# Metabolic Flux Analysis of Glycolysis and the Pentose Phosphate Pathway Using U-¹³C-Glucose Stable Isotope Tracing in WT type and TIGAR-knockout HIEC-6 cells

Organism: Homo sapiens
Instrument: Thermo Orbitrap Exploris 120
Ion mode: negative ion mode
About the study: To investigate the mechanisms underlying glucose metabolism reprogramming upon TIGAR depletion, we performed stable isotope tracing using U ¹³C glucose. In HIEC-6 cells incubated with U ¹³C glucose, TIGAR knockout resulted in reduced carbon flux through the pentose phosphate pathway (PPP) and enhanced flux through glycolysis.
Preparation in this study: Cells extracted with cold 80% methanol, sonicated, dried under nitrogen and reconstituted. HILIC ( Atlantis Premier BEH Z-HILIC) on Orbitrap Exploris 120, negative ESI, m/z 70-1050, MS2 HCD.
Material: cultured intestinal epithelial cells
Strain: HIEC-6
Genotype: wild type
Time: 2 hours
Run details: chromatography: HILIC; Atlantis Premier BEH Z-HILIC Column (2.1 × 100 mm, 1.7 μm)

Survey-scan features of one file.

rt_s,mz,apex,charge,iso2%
212,404.6321,2.1e5,-,-
212,174.8284,1.9e5,-,-
213,159.9393,8.2e5,-,-
213,484.5565,5.2e5,-,-
213,710.3490,4.2e5,-,-
213,778.2893,3.8e5,-,-
213,1010.0727,3.0e5,-,-
213,182.8566,2.5e5,-,-
213,156.9908,8.8e5,-,-
213,330.6996,8.4e5,-,-
213,628.4270,4.5e5,-,-
213,114.0561,3.4e5,-,-
213,478.5648,2.7e5,-,-
213,199.8511,2.1e5,-,-
213,556.4917,7.2e5,-,-
213,632.4214,6.8e5,-,-
213,704.3568,6.7e5,-,-
213,630.4241,6.3e5,-,-
213,480.5618,5.5e5,-,-
213,336.6914,5.1e5,-,-
213,182.8616,3.6e5,-,-
213,560.4863,3.1e5,-,-
213,179.8602,2.9e5,-,-
213,819.2509,2.9e5,1,-
213,818.2518,2.9e5,-,-
213,218.8521,2.7e5,-,-
213,100.0404,1.9e5,-,-
214,332.6969,1.7e6,-,-
214,153.8686,1.6e6,-,-
214,334.6941,1.3e6,-,-
214,155.8656,1.2e6,-,-
214,256.7671,1.2e6,-,-
214,260.7614,9.5e5,-,-
214,112.8961,9.3e5,-,-
214,708.3514,6.6e5,-,-
214,180.8596,6.5e5,-,-
214,558.4892,5.9e5,-,-
214,634.4189,5.3e5,-,-
214,177.8600,5.2e5,-,-
214,1008.0758,5.1e5,-,-
214,554.4945,5.0e5,-,-
214,174.8609,4.3e5,-,-
214,408.6265,3.3e5,-,-
214,998.0895,2.6e5,-,-
214,636.4161,2.5e5,-,-
214,486.5540,2.4e5,-,-
214,165.8419,2.2e5,-,-
214,852.2224,2.0e5,-,-
214,930.1489,1.9e5,-,-
214,815.2561,1.9e5,-,-
214,258.7642,1.8e6,-,-
214,197.8079,9.1e5,-,-
214,706.3541,7.7e5,-,-
214,1002.0839,7.0e5,-,-
214,482.5592,5.9e5,-,-
214,784.2813,3.0e5,-,-
214,184.8315,2.5e5,-,-
214,101.0244,2.2e5,-,-
214,118.9269,2.0e5,-,-
214,132.9464,1.0e6,-,-
214,1004.0812,9.9e5,1,91
214,323.1071,6.1e5,-,-
214,112.8972,4.9e5,-,-
214,160.9355,4.9e5,-,-
214,780.2868,4.4e5,1,98
214,178.8588,4.2e5,-,-
214,1000.0866,4.0e5,-,-
214,262.7589,3.8e5,-,-
214,406.6293,3.4e5,-,-
214,182.8345,3.2e5,-,-
214,854.2187,2.9e5,-,-
214,856.2163,2.7e5,-,-
214,983.1515,2.6e5,-,-
214,157.8627,2.1e5,-,-
214,338.6886,2.0e5,-,-
214,981.1538,1.9e5,-,-
214,176.8593,1.9e5,-,-
214,114.9493,8.1e5,-,-
214,117.9287,7.3e5,-,-
214,112.9225,6.6e5,-,-
214,114.9341,3.4e5,-,-
214,88.0404,3.3e5,-,-
214,120.0316,2.6e5,-,-
214,858.2134,2.1e5,-,-
214,177.9031,1.9e5,-,-
215,116.0717,4.6e5,-,-
215,187.8847,4.2e5,-,-
215,189.8818,3.3e5,-,-
215,114.9207,2.7e5,-,-
215,186.8869,2.3e5,-,-
215,167.9394,2.2e5,-,-
215,126.0310,2.0e5,-,-
215,185.0762,1.1e6,-,-
215,85.0043,6.1e5,-,-
215,102.0197,4.3e5,-,-
215,280.8115,4.3e5,-,-
215,282.8087,3.6e5,-,-
215,378.7885,3.0e5,-,-
215,356.7412,2.7e5,-,-
215,367.1052,2.7e5,-,-
215,373.1255,2.7e5,-,-
215,476.7656,1.9e5,-,-
215,179.0561,1.8e6,-,-
215,101.0244,1.6e6,-,-
215,130.0874,7.3e5,-,-
215,306.8532,5.5e5,-,-
215,210.9314,4.3e5,-,-
215,87.0087,4.1e5,-,-
215,181.0717,3.9e5,-,-
215,191.9838,3.6e5,-,-
215,380.7858,3.1e5,-,-
215,478.7628,2.2e5,-,-
215,187.0919,2.1e5,-,-
215,650.6726,2.0e5,-,-
215,304.8560,6.5e5,-,-
215,402.8330,4.2e5,-,-
215,213.9263,3.2e5,-,-
215,576.7400,2.5e5,-,-
215,574.7425,2.0e5,-,-
215,295.1511,1.9e5,-,-
215,552.6954,1.9e5,-,-
215,674.7169,1.8e5,-,-
216,328.9005,1.4e6,1,56
216,211.9292,9.8e5,-,-
216,548.8990,8.2e5,1,40
216,646.8759,6.5e5,1,36
216,336.9710,6.1e5,1,-
216,230.9234,4.6e5,-,-
216,404.8303,3.9e5,-,-
216,434.9479,3.6e5,1,28
216,598.7871,2.9e5,-,-
216,88.0404,2.9e5,-,-
216,500.8100,2.8e5,-,-
216,744.8532,2.5e5,1,-
216,502.8073,2.5e5,-,-
216,698.7614,2.5e5,-,-
216,309.9063,2.0e5,-,-
216,232.9206,2.0e5,-,-
216,426.8774,9.1e5,1,59
216,524.8545,4.9e5,-,-
216,116.9725,3.1e5,-,-
216,600.7845,3.0e5,-,-
216,407.8831,2.2e5,-,-
216,696.7639,2.1e5,-,-
216,820.7831,2.1e5,-,-
216,796.7387,2.1e5,-,-
216,431.9276,6.2e5,-,-
216,622.8314,4.8e5,-,-
216,238.9939,3.8e5,-,-
216,624.8290,3.3e5,-,-
216,526.8520,3.1e5,-,-
216,720.8086,3.0e5,1,81
216,430.9298,1.9e5,-,-
216,333.9507,7.0e5,1,8
216,529.9046,4.7e5,1,29
216,332.9529,3.0e5,-,-
217,818.7859,2.0e5,-,-
217,235.9790,2.3e5,-,-
218,161.0455,5.3e5,-,-
218,146.0459,4.9e5,-,-
218,134.8947,4.7e5,-,-
218,75.0088,1.1e6,-,-
218,99.0087,2.1e5,-,-
218,123.0484,7.0e5,-,-
218,191.9838,6.5e5,-,-
218,108.9020,5.6e5,-,-
219,105.0378,8.8e5,-,-
219,161.0455,6.2e5,-,-
219,168.9893,6.1e5,-,-
219,75.0088,1.5e6,1,-
219,101.0244,1.5e6,-,-
219,118.0412,1.5e6,-,-
219,223.0500,1.3e6,-,-
219,123.0484,7.3e5,-,-
219,372.1290,5.7e5,-,-
219,379.1456,5.7e5,-,-
219,366.1089,5.5e5,-,-
219,389.0853,5.3e5,-,-
219,383.0651,5.0e5,-,-
219,278.9814,3.9e5,-,-
219,313.1044,3.4e5,-,-
219,263.0592,3.2e5,1,-
219,116.9725,3.0e5,-,-
219,163.8403,2.8e5,-,-
219,449.1428,2.3e5,-,-
219,285.0015,2.3e5,-,-
219,317.1178,2.2e5,-,-
219,185.0762,1.5e6,-,-
219,75.0087,1.5e6,1,-
219,112.9856,9.6e5,-,-
219,116.9286,8.8e5,-,-
219,307.0843,5.9e5,1,-
219,311.0977,3.7e5,-,-
219,136.8917,2.4e5,-,-
219,269.0877,2.0e5,-,-
219,118.0510,2.0e5,-,-
219,269.0794,1.9e5,-,-
219,443.1227,1.9e5,-,-
220,130.0874,5.8e5,-,-
220,134.0472,2.4e5,-,-
